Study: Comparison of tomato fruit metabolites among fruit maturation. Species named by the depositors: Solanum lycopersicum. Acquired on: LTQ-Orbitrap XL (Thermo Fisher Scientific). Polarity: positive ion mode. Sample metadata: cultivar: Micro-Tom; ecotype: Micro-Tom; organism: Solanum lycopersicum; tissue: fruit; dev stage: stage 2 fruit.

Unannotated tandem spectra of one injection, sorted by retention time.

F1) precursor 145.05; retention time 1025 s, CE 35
strong (>30%): 144.59

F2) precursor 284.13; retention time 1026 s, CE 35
strong (>30%): 265.77

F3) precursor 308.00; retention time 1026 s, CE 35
strong (>30%): 289.69
medium (5-30%): 115.85 204.04 249.01 264.73 279.75

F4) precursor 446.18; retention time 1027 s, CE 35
strong (>30%): 283.67

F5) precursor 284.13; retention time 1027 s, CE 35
strong (>30%): 265.84 266.83
medium (5-30%): 235.87 238.80 252.00
weak (<5%): 242.82

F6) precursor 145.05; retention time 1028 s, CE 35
strong (>30%): 144.55
weak (<5%): 145.53

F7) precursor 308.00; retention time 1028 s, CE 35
strong (>30%): 307.61
weak (<5%): 172.82 254.78 258.81 265.75 272.09 279.81

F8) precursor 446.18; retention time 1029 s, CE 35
strong (>30%): 283.63

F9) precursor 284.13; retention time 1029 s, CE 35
strong (>30%): 265.75 266.74
medium (5-30%): 239.00 255.79 275.83
weak (<5%): 170.21 207.98 242.77 252.92 264.09

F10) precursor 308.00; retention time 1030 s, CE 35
strong (>30%): 116.86 154.88 279.97 287.01

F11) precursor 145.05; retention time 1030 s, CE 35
strong (>30%): 144.67

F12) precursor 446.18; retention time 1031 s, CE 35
strong (>30%): 283.70

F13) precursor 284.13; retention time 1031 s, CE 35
strong (>30%): 177.02 237.88 240.81
medium (5-30%): 279.24 282.02

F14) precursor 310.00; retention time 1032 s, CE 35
strong (>30%): 263.77 292.77
medium (5-30%): 196.93 235.92 261.83 264.70 266.73

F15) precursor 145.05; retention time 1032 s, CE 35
strong (>30%): 144.67
weak (<5%): 127.85 142.04

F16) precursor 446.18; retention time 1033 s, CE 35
strong (>30%): 283.65

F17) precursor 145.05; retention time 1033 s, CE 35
strong (>30%): 144.70
weak (<5%): 132.10

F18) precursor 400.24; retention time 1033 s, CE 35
strong (>30%): 399.80

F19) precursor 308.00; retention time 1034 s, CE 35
strong (>30%): 289.73 290.74
medium (5-30%): 197.11 254.90 261.16 272.01 279.86 287.82
weak (<5%): 193.90 246.90

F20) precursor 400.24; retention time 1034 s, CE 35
strong (>30%): 399.85

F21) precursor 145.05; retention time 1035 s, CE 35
strong (>30%): 144.68
weak (<5%): 126.07 143.09

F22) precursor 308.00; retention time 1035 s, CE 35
strong (>30%): 289.71
medium (5-30%): 248.87 261.71 264.75 265.72 272.98 298.14
weak (<5%): 113.89 246.83 279.69 304.29

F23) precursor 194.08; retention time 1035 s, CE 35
strong (>30%): 193.68

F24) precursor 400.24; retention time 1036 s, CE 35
strong (>30%): 399.84

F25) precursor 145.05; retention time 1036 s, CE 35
strong (>30%): 144.69

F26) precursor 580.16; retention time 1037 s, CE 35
strong (>30%): 307.64
medium (5-30%): 178.62 450.53

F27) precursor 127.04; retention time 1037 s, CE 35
strong (>30%): 126.65

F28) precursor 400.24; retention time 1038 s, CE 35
strong (>30%): 399.81

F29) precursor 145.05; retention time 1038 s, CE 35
strong (>30%): 144.52

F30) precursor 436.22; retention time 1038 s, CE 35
strong (>30%): 134.59 248.69 382.67 400.71 418.23
medium (5-30%): 152.63 230.52 248.08 260.81 266.44 364.66 382.06 390.77 400.05 417.18
weak (<5%): 264.52 320.72 346.65
